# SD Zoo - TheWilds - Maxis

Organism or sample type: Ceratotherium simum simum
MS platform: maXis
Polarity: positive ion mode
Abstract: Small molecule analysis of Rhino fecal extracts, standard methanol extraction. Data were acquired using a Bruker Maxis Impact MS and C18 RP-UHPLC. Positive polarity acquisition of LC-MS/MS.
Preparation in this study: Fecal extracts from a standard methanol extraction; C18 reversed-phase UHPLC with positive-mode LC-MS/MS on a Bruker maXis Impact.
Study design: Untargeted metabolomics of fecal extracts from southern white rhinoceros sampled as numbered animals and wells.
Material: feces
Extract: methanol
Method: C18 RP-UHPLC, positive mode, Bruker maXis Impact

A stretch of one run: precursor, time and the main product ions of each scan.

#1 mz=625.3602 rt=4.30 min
289.9446	1
331.9556	2
344.1778	3
351.9592	1
393.9716	3
413.9772	2
415.9744	1
455.9904	2
468.2505	5
469.2578	1
475.9933	2
477.9899	5
478.9916	1
540.0070	12
541.0107	2
558.0182	4
593.3334	5
594.3299	1
622.0289	100
623.0320	26

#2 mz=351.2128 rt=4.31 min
95.0485	4
95.0849	5
135.0797	6
136.9935	4
143.0860	6
161.0586	5
164.0707	4
171.1189	5
187.0719	5
189.0928	16
192.0887	5
193.0795	5
203.1101	6
213.0683	7
215.1058	4
225.0792	6
229.1186	4
235.0909	9
237.1108	4
285.1792	7
291.1313	4
293.1379	9
304.0835	6
305.0948	13
319.0795	12
333.0894	64
333.2036	5
334.0942	20
349.1179	100
349.1942	9
351.2151	13

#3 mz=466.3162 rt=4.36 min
107.0494	7
121.1009	7
133.0669	10
137.0558	7
144.0562	6
149.0591	7
157.0122	5
161.0610	13
171.1163	6
180.1065	7
192.0501	5
222.1549	6
239.0654	8
243.1528	6
273.1281	6
281.1350	5
295.1442	6
301.1593	10
302.0494	6
313.1233	6
323.1481	5
323.2357	5
327.1238	9
343.0876	7
345.1476	83
351.1132	6
366.1817	8
377.0720	6
403.0839	6
405.0601	15
415.1604	14
421.0957	9
426.1986	6
464.3020	22
466.3171	100

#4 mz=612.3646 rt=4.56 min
166.0868	5
180.1034	12
237.1098	6
257.1694	4
267.1434	4
305.1181	4
315.1338	6
339.1131	5
359.1959	6
369.1887	4
409.2510	5
486.2624	5
487.2820	98
488.2850	27
609.3580	4
610.3537	4
612.3625	100

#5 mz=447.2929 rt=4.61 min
107.0499	6
111.0619	3
121.0294	3
137.0602	3
145.0659	4
147.0455	8
149.1338	3
160.0797	3
183.1193	4
237.0906	3
241.1039	3
251.1081	7
260.1131	3
261.1145	3
279.0992	9
280.1077	6
287.1801	3
301.1604	3
399.1581	5
447.2928	100

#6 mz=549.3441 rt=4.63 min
164.0716	1
255.1876	1
257.1674	2
285.1630	1
299.1768	48
300.1836	100
301.1886	15
302.1945	3
424.2620	10
425.2666	21
426.2709	7
427.2777	1
547.2947	1
547.3328	1
549.3436	27

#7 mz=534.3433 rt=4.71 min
99.0444	2
123.0819	2
137.0589	3
155.1125	2
243.0991	2
250.1680	2
253.0656	2
255.1165	3
267.1492	2
293.1482	2
318.1180	2
327.1492	2
329.0838	2
349.1574	2
386.2666	3
404.2870	2
477.2518	2
488.3317	13
489.3430	3
490.3373	2
531.2556	2
534.3428	100

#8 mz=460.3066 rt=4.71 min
111.0823	3
119.0850	3
123.0817	3
143.0843	2
145.0998	3
163.1132	2
174.0911	20
177.0918	3
181.0853	3
189.1259	2
197.0792	6
211.0968	2
237.1011	2
252.1576	2
265.1510	2
271.1475	2
406.9832	2
439.3551	4
444.2741	3
445.2808	3
460.3063	100

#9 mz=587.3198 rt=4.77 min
97.0648	4
123.0418	7
137.0583	4
166.0499	4
181.0858	6
211.0926	5
225.1378	9
230.1123	4
239.1561	8
241.1677	6
243.1869	24
244.1888	10
254.1792	6
255.1867	100
256.1880	19
257.1870	5
267.1254	6
283.1483	7
285.1197	4
287.1396	4
287.1821	4
294.1363	4
295.1545	4
297.1248	4
311.1049	4
311.1478	7
313.1210	10
329.1535	8
388.2388	5
421.2349	5
432.2031	5
493.2192	4
538.2761	4
555.2953	48
556.2983	22
587.3175	13

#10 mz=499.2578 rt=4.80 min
101.0616	7
115.0776	2
123.0421	4
123.0817	3
165.0563	3
181.0825	4
193.0828	3
197.0777	2
211.0954	2
223.0963	2
231.0854	3
237.1060	4
239.0914	2
251.1265	5
253.1404	4
267.1250	3
269.1049	30
270.1070	3
271.1129	3
273.1125	7
277.1429	2
287.1171	52
288.1198	9
295.1496	3
305.1269	100
306.1306	13
307.1270	3
323.1381	9
327.0951	2
386.2699	13
404.2837	9
479.3857	2
497.2603	2
497.3918	6
499.2568	10

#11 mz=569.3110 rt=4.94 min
123.0416	7
137.0585	4
146.0618	4
166.0918	4
180.0686	3
197.0788	6
223.1027	5
235.1283	4
239.1333	4
243.1863	31
250.1828	4
255.1868	100
256.1914	17
267.1483	7
269.1310	5
287.1462	5
291.1568	4
295.1179	4
295.1500	6
299.1416	8
305.1627	5
309.1366	7
313.1086	5
327.1313	12
360.0150	4
362.2189	6
370.1877	4
433.1350	4
551.2604	7
552.2742	5
552.4260	6
553.2453	5
566.1700	4
566.4038	14
567.4115	8
569.3100	39

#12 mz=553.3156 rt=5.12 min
209.0789	6
213.1344	6
239.1325	5
240.1694	6
241.1338	6
243.1888	10
251.1238	9
255.1863	58
256.1934	10
267.1258	7
267.1517	27
295.1090	7
295.1535	10
311.1385	8
313.1170	6
336.2564	20
337.2582	7
360.2084	23
361.2116	9
362.2227	7
366.2705	16
386.2234	100
387.2295	34
388.2414	36
389.2429	11
392.1945	6
430.2152	8
432.1930	12
432.2285	10
450.3000	5
450.3279	11
480.3368	14
481.3391	6
550.4126	35
551.2869	9
551.4125	24

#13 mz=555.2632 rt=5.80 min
123.0422	7
123.0810	5
137.0594	6
140.0714	10
157.0216	5
158.0828	11
193.0810	7
195.0997	9
197.0768	10
209.0797	6
237.1088	8
241.1407	7
243.1132	15
285.2444	19
293.1350	7
295.1521	15
311.1493	6
313.1554	14
352.1769	5
374.1924	6
388.2037	8
389.2200	6
418.1761	9
482.2316	6
483.2355	7
493.2558	6
495.2339	9
496.2458	7
509.2535	6
511.2623	7
522.2321	6
537.2509	52
538.2521	23
539.2585	5
553.2480	7
555.2610	100

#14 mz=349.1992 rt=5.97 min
131.0867	6
159.1146	8
235.1327	9
291.1285	7
293.1356	20
349.1995	100

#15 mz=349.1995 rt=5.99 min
107.0892	3
123.0411	6
235.0970	6
291.1940	3
293.1446	5
349.1992	100

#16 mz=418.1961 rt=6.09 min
113.0637	6
123.0450	7
133.0650	15
134.0694	5
134.9433	16
141.0905	5
149.1289	4
150.0910	5
152.9531	13
162.1109	12
170.9644	5
188.9772	13
209.0811	7
277.1830	12
281.1777	23
289.1375	5
295.1947	21
296.1994	7
299.1865	31
300.0796	5
300.1976	16
301.1988	6
313.2040	26
314.2083	6
317.2006	70
318.2066	12
335.2114	15
359.1593	16
377.1664	39
383.3364	5
395.1768	100
396.1762	14
397.1797	9
413.1901	20
416.1912	4

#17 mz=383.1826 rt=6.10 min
95.0854	5
121.0639	6
123.0816	4
173.0995	3
175.0805	3
177.0873	3
189.1596	3
197.0799	4
209.0780	4
225.1600	3
237.1084	10
253.1066	3
253.1439	3
255.1247	3
323.1474	3
353.1956	3
381.1854	3
383.1842	100

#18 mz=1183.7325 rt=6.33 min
237.1132	4
542.3270	6
569.2628	5
1183.7319	100

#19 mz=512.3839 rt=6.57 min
121.0625	3
123.0391	3
137.0575	6
181.0866	6
191.0602	3
209.0782	4
236.1295	3
237.1080	5
253.1066	3
315.1963	3
356.9088	3
367.1381	3
455.3195	5
456.3084	3
476.2634	3
477.2969	6
478.2924	4
512.3838	100

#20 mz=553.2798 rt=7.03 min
123.0434	2
137.0554	2
157.0165	2
235.1286	2
237.1096	2
251.0912	2
251.1237	2
295.1502	2
425.2043	2
477.2479	1
479.2116	3
479.2508	2
479.2916	2
480.2783	2
481.2940	4
482.2984	2
493.2289	2
494.2252	2
496.2715	1
507.2476	2
509.2540	3
510.2630	5
521.2534	1
522.2275	11
523.2348	6
523.2681	8
524.2183	2
524.2781	2
525.2880	5
526.2966	2
533.2552	2
535.2721	4
537.2703	2
551.2645	91
551.3487	12
553.2824	100

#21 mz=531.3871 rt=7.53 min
123.0433	7
123.0819	5
137.0600	8
165.0497	4
237.1076	6
253.1085	3
267.1167	4
367.1747	3
531.3887	100

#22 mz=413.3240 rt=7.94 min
123.0461	16
179.0732	6
181.0834	10
181.1251	7
209.0782	10
223.0912	10
253.1428	7
411.2777	5
413.3244	100

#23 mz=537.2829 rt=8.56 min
123.0423	11
137.0540	3
139.0757	4
151.0752	6
153.0514	4
179.0670	4
181.0823	10
183.0633	5
195.0992	6
200.9524	3
209.0793	3
217.1148	4
219.1004	4
221.1160	5
223.0979	6
237.1126	6
239.0976	4
251.1231	6
252.1288	4
265.1002	4
269.1341	5
277.1401	5
281.1346	7
293.1357	5
295.1532	9
335.2117	3
349.2001	4
351.1478	4
351.1886	4
437.2729	5
449.2316	6
509.2959	9
535.2724	39
537.2859	100

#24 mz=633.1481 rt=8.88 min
123.0420	9
124.0443	3
147.0039	3
181.0831	9
183.0623	2
193.0853	4
195.0987	4
197.0804	5
207.1015	2
211.0950	3
223.0934	4
226.9512	4
237.1090	8
238.1149	4
239.1284	3
242.8470	3
253.1061	3
255.1223	3
267.1208	6
271.1187	4
277.1403	3
278.1462	2
289.1460	3
293.1372	4
295.1534	7
307.1197	3
311.1819	3
323.1495	3
330.1606	2
343.1736	4
357.0592	3
363.1830	4
407.2407	2
633.1494	100

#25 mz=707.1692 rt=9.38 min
123.0421	9
125.0214	2
137.0593	4
139.0737	2
181.0842	3
184.8842	2
195.0982	4
197.0790	4
200.9531	3
209.0794	5
221.0766	3
221.1213	2
223.0668	2
223.0914	2
235.1306	4
237.1178	3
255.1175	2
271.1147	3
279.1210	2
287.0070	3
293.1335	3
295.1515	6
307.1532	2
311.1430	4
323.1471	6
329.1554	4
351.1764	3
353.1899	2
357.0661	5
357.1498	2
367.1759	4
369.1932	4
381.1924	3
435.1995	2
705.3712	5
707.1675	100

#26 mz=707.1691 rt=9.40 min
103.0141	4
123.0421	11
137.0574	8
165.0533	5
177.0903	3
179.0730	4
181.0831	4
183.0640	3
191.0682	4
193.0853	5
197.0776	4
201.0537	4
209.0815	5
211.0979	4
235.1340	4
237.1122	11
251.1286	6
253.1097	4
255.1223	5
295.1502	5
299.0566	4
311.1459	6
323.1417	3
327.1461	3
329.1578	4
343.1678	3
351.1769	4
353.1561	3
357.1441	3
363.1758	3
369.1882	7
385.1828	3
407.2055	4
705.3701	4
705.4535	4
707.1696	100

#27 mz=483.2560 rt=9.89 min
80.9488	12
121.0623	19
123.0429	69
137.0571	30
151.0744	12
163.0730	14
177.0897	16
179.0691	48
179.1043	25
181.0851	80
183.0644	11
184.8884	12
193.0833	35
195.0997	39
197.0775	18
209.0801	19
221.1143	14
223.0936	19
224.0996	13
235.1304	31
237.1106	100
238.1116	13
251.1241	25
253.1041	11
277.1404	13
293.1349	18
293.1725	18
295.1165	13
295.1510	79
296.1551	22
309.1275	14
311.1476	21
351.1821	31
353.1908	21
481.2391	29
483.2582	24

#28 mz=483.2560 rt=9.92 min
123.0425	54
137.0597	16
138.0649	13
139.0741	11
163.0741	16
179.0690	46
179.1021	12
181.0848	63
184.8894	17
193.0827	30
195.1008	40
209.0784	21
209.1151	18
221.1161	19
223.0936	19
235.0903	10
235.1317	13
237.1096	100
238.1158	13
239.0924	10
251.1243	31
253.1059	14
253.1445	12
265.1061	11
277.1447	12
279.1566	11
293.1364	18
293.1737	13
295.1511	52
296.1582	12
309.1619	11
353.1934	11
423.2007	12
425.2479	10
481.2671	18
483.2525	25

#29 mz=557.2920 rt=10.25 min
121.0634	16
123.0436	62
137.0586	43
138.0637	16
158.9641	18
163.0731	16
179.0689	32
179.1051	14
181.0848	58
193.0835	33
195.0993	56
197.0790	43
209.0794	31
211.0996	18
223.0989	29
235.1289	41
237.1093	100
239.1245	14
251.1253	36
252.1293	16
253.1061	18
255.1241	15
267.1205	15
269.1346	14
291.1576	17
293.1353	29
295.1214	16
295.1524	54
309.1323	17
309.1673	23
311.1465	34
311.1751	15
351.1822	22
365.1928	15
555.2818	24
557.2886	30

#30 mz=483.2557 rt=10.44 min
121.0639	10
123.0429	62
137.0577	19
139.0732	11
163.0750	11
179.0690	48
179.1036	10
181.0842	41
193.0835	29
195.0997	44
197.0804	21
207.0986	15
209.0780	43
209.1146	13
221.1143	17
223.0937	25
235.0962	12
235.1310	33
237.1102	100
238.1110	13
251.0898	10
251.1261	35
255.1205	16
277.1394	12
279.1194	18
279.1602	11
293.1385	23
295.1529	67
307.1509	10
309.1652	17
311.1476	13
351.1758	19
353.1936	25
481.2452	18
481.2772	21
483.2521	24

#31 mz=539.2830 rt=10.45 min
123.0422	81
137.0577	37
151.0745	19
163.0746	17
177.0887	24
179.0681	39
179.1046	15
181.0837	64
193.0836	34
195.0992	42
197.0791	24
200.9521	22
209.0771	20
211.0952	15
221.1159	25
223.0956	52
235.1300	32
237.1104	100
239.0869	14
239.1251	14
251.1262	69
267.1216	26
277.1421	16
282.2808	31
283.1140	14
293.1378	29
293.1700	19
295.1523	70
296.1541	15
307.1500	17
309.1690	16
311.1485	18
351.1786	29
353.1955	28
537.2764	33
539.2783	33

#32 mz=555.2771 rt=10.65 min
123.0428	63
137.0593	20
158.9646	27
177.0892	14
179.0675	39
181.0837	47
191.0669	13
193.0836	35
195.1003	55
197.0783	40
209.0810	22
211.0939	13
216.9219	15
221.1165	16
223.0936	15
226.9529	22
235.1312	24
237.1113	100
238.1104	22
239.1230	17
251.1268	32
253.1039	16
253.1434	21
255.1181	17
279.1202	14
283.1134	14
291.1550	13
293.1446	16
295.1167	12
295.1530	47
309.1691	16
311.1479	24
349.1596	13
351.1808	20
367.2087	20
553.2888	33

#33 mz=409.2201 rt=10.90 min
123.0434	24
137.0590	7
163.0717	9
165.0533	5
177.0888	15
179.0678	70
179.1051	20
181.0851	10
193.0826	14
195.1005	24
205.0437	14
209.0780	13
219.1010	7
221.1165	13
223.0950	29
235.0948	6
235.1299	24
237.1114	100
238.1125	9
251.1251	11
267.1198	9
277.1045	6
277.1417	8
279.1210	5
279.1538	5
291.1570	11
293.1373	22
295.1476	8
307.1529	5
335.1844	9
349.1621	13
349.1926	13
350.1970	6
351.1795	36
407.2056	18
409.2178	39

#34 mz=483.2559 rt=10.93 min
121.0625	18
123.0430	64
137.0583	18
163.0758	10
177.0897	22
179.0691	35
179.1058	15
181.0822	33
193.0837	26
195.1004	30
197.0779	15
209.0777	20
209.1146	12
211.0941	13
221.1179	13
223.0962	18
235.1327	37
237.1099	100
238.1129	16
249.1084	10
251.0937	11
251.1255	19
253.1047	11
255.1174	18
279.1577	11
293.1379	16
295.1519	71
296.1546	15
309.1324	10
309.1679	22
311.1484	16
351.1776	16
353.1944	13
423.2296	11
481.2740	24
483.2579	23

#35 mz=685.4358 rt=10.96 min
123.0430	4
137.0595	3
163.0764	1
177.0907	1
179.0696	1
181.0834	4
193.0840	1
195.1020	2
197.0797	2
209.0805	3
216.9231	2
223.0945	1
225.0780	1
226.9509	2
235.1292	1
237.1104	5
251.1260	1
255.1216	1
269.1358	2
281.1389	2
295.1551	4
309.1342	2
311.1485	2
313.1608	1
323.1467	2
325.1558	1
329.1595	2
341.1607	1
353.1898	1
367.1775	2
369.1945	3
381.1891	2
385.1863	2
683.3359	1
683.4355	1
685.4360	100

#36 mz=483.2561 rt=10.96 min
121.0628	14
123.0423	46
137.0572	14
163.0763	9
177.0896	20
179.0677	46
179.1057	11
181.0838	44
193.0836	25
195.0998	51
205.0868	14
209.0774	20
221.1167	16
223.0935	25
233.1130	9
235.1314	21
237.1108	100
249.1122	9
251.0898	9
251.1261	32
253.1078	11
255.1207	14
265.1065	10
267.1208	15
279.1232	14
293.1354	17
293.1726	9
295.1535	46
309.1685	11
335.1866	9
349.1915	10
351.1758	15
353.1926	22
425.2083	10
481.2489	22
483.2567	22

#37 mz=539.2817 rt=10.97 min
123.0425	60
132.9882	16
137.0582	26
158.9644	15
179.0689	28
181.0841	55
193.0850	34
195.1010	48
197.0787	33
209.0790	23
221.1155	18
223.0972	32
235.1325	37
237.1104	100
251.1277	50
253.1074	18
253.1442	21
255.1245	18
265.1095	20
267.1205	23
277.1417	17
282.2786	22
283.1091	16
293.1364	26
293.1716	31
295.1152	16
295.1526	74
307.1524	16
309.1651	20
311.1455	21
351.1780	22
353.1903	28
367.1746	16
537.2495	37
537.3056	23
539.2869	26

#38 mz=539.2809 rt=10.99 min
123.0420	58
137.0583	11
158.9653	16
177.0890	16
179.0680	27
181.0839	51
193.0867	21
195.0997	45
197.0793	20
200.9531	23
209.0792	34
219.0981	12
221.1161	15
223.0967	14
235.1314	26
237.1098	100
238.1127	16
249.1107	26
251.1261	39
253.1037	15
256.2606	15
261.1432	15
277.1440	14
282.2813	21
293.1367	28
293.1733	13
295.1515	64
309.1726	22
323.1466	13
349.1966	13
351.1796	37
353.1946	21
409.2150	13
537.2659	27
537.3007	22
539.2859	27

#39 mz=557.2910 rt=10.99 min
90.9789	23
123.0427	83
137.0586	42
158.9671	17
177.0886	22
179.0688	26
179.1047	17
181.0856	50
193.0826	34
195.1000	61
197.0790	33
207.0998	19
209.0789	37
211.0963	16
216.9237	28
223.0949	17
226.9512	39
235.1305	22
237.1086	100
251.1267	32
253.1481	19
255.1259	28
267.1221	17
277.1446	16
293.1351	21
295.1156	22
295.1513	65
309.1714	29
311.1466	37
351.1790	21
353.1948	23
369.1944	17
425.2137	21
555.2825	29
555.3196	29
557.2885	36

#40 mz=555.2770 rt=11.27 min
90.9777	25
123.0429	95
137.0579	50
158.9656	35
177.0892	21
179.0692	46
179.1055	20
181.0850	100
193.0854	31
195.0982	76
197.0783	44
209.0794	35
223.0952	26
226.9527	41
235.1300	46
237.1105	91
239.1257	30
251.1256	39
253.1046	34
253.1449	20
255.1195	20
265.1031	28
267.1238	46
277.1401	20
283.1133	22
293.1370	30
293.1729	22
295.1511	75
307.1532	25
309.1339	24
309.1691	28
311.1455	51
323.1462	24
351.1764	24
353.1931	28
553.2906	46
